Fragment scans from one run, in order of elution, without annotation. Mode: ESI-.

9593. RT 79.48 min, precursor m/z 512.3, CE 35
452.3: 100

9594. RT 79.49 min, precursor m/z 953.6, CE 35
279.3: 100
476.2: 37
619.5: 14
802.3: 30
863.3: 17
885.3: 27
893.7: 43
906.9: 46

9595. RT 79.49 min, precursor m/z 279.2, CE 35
169.2: 1
204.1: 2
223.5: 1
235.0: 2
243.8: 14
251.2: 2
259.2: 8
261.3: 100
279.3: 5

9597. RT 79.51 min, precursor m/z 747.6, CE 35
687.6: 100

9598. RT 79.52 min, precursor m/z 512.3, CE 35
452.3: 100

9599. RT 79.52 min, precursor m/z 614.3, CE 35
255.3: 14
268.1: 1
452.4: 100
494.3: 18
524.4: 4
596.4: 3

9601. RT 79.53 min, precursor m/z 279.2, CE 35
97.1: 2
113.0: 1
120.8: 1
235.4: 5
237.3: 2
243.2: 3
243.9: 6
249.0: 1
251.4: 2
259.2: 11
261.2: 100
275.2: 2
279.4: 3

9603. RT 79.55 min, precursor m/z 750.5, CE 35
227.3: 1
255.3: 1
688.9: 4
689.8: 45
690.5: 100

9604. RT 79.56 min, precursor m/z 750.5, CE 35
689.8: 3
690.5: 46
691.5: 100
692.1: 1

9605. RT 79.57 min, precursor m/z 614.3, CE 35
255.3: 13
268.1: 1
452.3: 100
494.4: 8
524.4: 4
596.4: 2

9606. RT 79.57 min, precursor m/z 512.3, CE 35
452.3: 100
453.3: 97

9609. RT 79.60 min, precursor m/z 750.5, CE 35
227.2: 1
255.3: 2
689.0: 5
689.9: 64
690.6: 100

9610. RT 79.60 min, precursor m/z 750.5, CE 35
689.6: 2
690.7: 41
691.5: 100

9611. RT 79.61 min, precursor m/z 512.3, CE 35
452.3: 60
453.3: 100

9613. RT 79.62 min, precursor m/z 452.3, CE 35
224.2: 4
227.2: 100
242.1: 2
255.3: 7

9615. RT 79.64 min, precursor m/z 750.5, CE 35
255.3: 1
687.9: 1
689.8: 86
690.5: 100

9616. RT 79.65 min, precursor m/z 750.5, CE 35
690.5: 43
691.5: 100

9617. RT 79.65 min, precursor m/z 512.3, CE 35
452.3: 65
453.3: 100

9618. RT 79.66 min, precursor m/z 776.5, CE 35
688.0: 1
716.4: 100

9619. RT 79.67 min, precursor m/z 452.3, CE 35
224.1: 4
227.2: 100
242.2: 2
255.2: 6

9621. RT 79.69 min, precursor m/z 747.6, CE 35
661.5: 2
687.7: 37
688.6: 100

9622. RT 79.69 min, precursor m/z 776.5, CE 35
688.5: 4
689.5: 1
716.5: 100

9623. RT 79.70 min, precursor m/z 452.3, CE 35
224.1: 4
227.2: 100
242.2: 3
255.3: 5

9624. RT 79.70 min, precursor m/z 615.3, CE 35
255.3: 8
256.3: 3
268.2: 1
452.3: 100
453.3: 21
494.4: 3
524.3: 4
525.3: 1

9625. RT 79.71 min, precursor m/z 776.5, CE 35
687.7: 8
716.4: 15
717.6: 100

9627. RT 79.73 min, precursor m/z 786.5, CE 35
279.3: 3
281.3: 2
283.4: 7
415.4: 3
417.3: 5
419.3: 14
435.3: 1
437.4: 3
454.2: 1
455.2: 2
456.3: 5
699.4: 100

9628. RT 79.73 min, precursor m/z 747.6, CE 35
495.5: 1
661.5: 2
687.7: 13
688.6: 100
733.7: 2

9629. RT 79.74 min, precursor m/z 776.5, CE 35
688.5: 2
716.5: 100

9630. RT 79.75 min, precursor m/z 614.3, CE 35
255.3: 10
256.3: 2
268.1: 1
452.3: 100
453.3: 19
494.3: 4
524.4: 4

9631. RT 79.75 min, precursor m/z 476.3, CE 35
214.1: 2
279.3: 100
440.2: 1

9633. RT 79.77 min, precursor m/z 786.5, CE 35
279.3: 3
281.3: 3
283.3: 5
415.3: 4
417.3: 5
419.3: 16
435.4: 1
437.4: 4
454.2: 1
455.3: 3
456.2: 5
699.4: 100

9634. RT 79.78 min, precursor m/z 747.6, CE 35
419.1: 1
661.4: 2
688.6: 100
712.7: 1
731.6: 2

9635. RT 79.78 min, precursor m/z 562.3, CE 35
502.3: 100

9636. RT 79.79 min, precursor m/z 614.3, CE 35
255.3: 9
256.4: 2
268.2: 1
452.3: 100
453.3: 18
494.3: 3
524.4: 4

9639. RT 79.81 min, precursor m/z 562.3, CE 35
502.3: 100

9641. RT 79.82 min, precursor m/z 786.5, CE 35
279.3: 2
281.4: 3
283.4: 6
415.4: 4
417.2: 5
419.3: 13
435.4: 1
437.3: 5
454.4: 1
455.2: 1
456.3: 5
699.4: 100

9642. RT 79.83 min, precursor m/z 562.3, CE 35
502.4: 100
503.3: 17

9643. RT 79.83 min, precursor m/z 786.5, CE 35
279.2: 4
281.4: 3
282.3: 1
283.3: 9
284.3: 3
415.3: 5
416.2: 2
417.2: 7
418.6: 3
419.3: 17
420.3: 8
435.2: 2
437.3: 4
438.4: 2
456.3: 2
457.2: 1
699.5: 100
700.4: 90

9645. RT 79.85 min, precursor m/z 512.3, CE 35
452.3: 100

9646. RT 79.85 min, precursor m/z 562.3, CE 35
502.3: 100

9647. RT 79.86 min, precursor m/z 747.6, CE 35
687.6: 100

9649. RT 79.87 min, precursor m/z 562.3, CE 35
502.3: 100
503.4: 5

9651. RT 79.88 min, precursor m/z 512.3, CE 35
452.3: 100

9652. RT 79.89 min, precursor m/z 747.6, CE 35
687.6: 100

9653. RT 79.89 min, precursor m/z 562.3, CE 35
502.3: 100
503.3: 3

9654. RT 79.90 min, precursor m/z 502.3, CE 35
224.1: 4
242.2: 2
277.2: 100
452.3: 23

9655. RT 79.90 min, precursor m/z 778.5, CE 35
227.2: 6
275.4: 2
293.3: 4
311.3: 100
452.4: 59
504.6: 2
600.6: 1
687.7: 2
716.3: 3
717.6: 43
718.4: 19
719.6: 6

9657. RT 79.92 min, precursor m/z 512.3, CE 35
452.3: 100

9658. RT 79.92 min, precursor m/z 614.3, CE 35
255.3: 13
268.1: 1
452.3: 100
494.4: 4
524.4: 4

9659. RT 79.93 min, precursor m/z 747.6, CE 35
687.6: 100

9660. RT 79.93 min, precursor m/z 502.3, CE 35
224.0: 2
242.1: 2
277.2: 100
452.3: 23

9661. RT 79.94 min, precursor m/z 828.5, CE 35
275.4: 2
277.3: 17
293.4: 3
311.3: 93
502.4: 100
766.4: 3
767.5: 32
768.5: 7
769.5: 5

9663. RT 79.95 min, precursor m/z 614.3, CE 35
255.3: 12
268.1: 1
452.3: 100
494.4: 4
524.4: 4

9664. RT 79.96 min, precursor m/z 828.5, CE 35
275.2: 2
277.4: 17
281.4: 1
293.3: 6
311.3: 85
502.4: 100
766.7: 3
767.5: 22
768.4: 7
769.5: 7

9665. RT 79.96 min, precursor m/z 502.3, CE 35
224.2: 3
242.2: 3
277.3: 100
452.4: 14

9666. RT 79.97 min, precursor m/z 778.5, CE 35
227.3: 5
275.4: 1
293.4: 2
311.3: 100
448.4: 2
452.4: 52
553.3: 1
687.6: 2
688.7: 2
716.2: 2
717.5: 37
718.5: 22
719.6: 3

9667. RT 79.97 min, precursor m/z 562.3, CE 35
502.4: 11
503.4: 100
504.3: 34

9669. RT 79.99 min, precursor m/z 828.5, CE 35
275.2: 1
277.2: 19
293.3: 4
311.3: 88
502.3: 100
766.5: 2
767.5: 20
768.6: 4
769.4: 6

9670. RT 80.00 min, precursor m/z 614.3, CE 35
255.3: 12
452.3: 100
494.4: 6
524.4: 3

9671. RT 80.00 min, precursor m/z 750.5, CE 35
227.4: 1
255.4: 1
688.5: 2
689.8: 55
690.5: 100

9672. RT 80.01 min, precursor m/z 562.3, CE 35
502.4: 9
503.5: 29
504.3: 100

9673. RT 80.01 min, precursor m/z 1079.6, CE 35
748.4: 59
749.4: 53
949.9: 100

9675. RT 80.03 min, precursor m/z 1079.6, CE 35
748.7: 47
749.7: 100
991.4: 56

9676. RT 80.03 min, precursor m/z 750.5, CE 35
227.2: 1
255.3: 1
689.8: 41
690.5: 100

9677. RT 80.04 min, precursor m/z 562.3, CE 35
502.5: 12
503.5: 24
504.4: 100

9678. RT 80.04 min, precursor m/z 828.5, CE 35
275.3: 1
277.3: 14
293.4: 4
311.3: 100
312.4: 3
502.3: 97
503.3: 3
768.6: 4
769.5: 3

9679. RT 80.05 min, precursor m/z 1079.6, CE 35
503.6: 100

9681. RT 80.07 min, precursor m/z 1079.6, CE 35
749.7: 100

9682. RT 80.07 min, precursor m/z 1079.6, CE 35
610.4: 54
718.8: 100
755.0: 31
821.7: 44
860.6: 22

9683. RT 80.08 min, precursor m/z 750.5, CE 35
227.3: 1
689.8: 33
690.5: 100

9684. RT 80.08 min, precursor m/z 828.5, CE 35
275.4: 1
277.3: 13
278.2: 2
293.2: 3
311.2: 92
312.3: 9
502.3: 100
503.4: 10
768.5: 2
769.5: 4

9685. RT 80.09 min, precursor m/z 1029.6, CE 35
562.0: 10
581.0: 33
582.4: 31
702.7: 100
770.1: 97
770.7: 22
999.3: 17

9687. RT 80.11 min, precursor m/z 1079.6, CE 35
562.4: 78
1044.7: 100

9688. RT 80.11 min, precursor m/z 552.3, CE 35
502.3: 100

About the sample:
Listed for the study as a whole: food metagenome, blank sample
MS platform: LTQ-FT (Thermo Fisher Scientific)
Run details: food: Bread; organism: food metagenome
Study: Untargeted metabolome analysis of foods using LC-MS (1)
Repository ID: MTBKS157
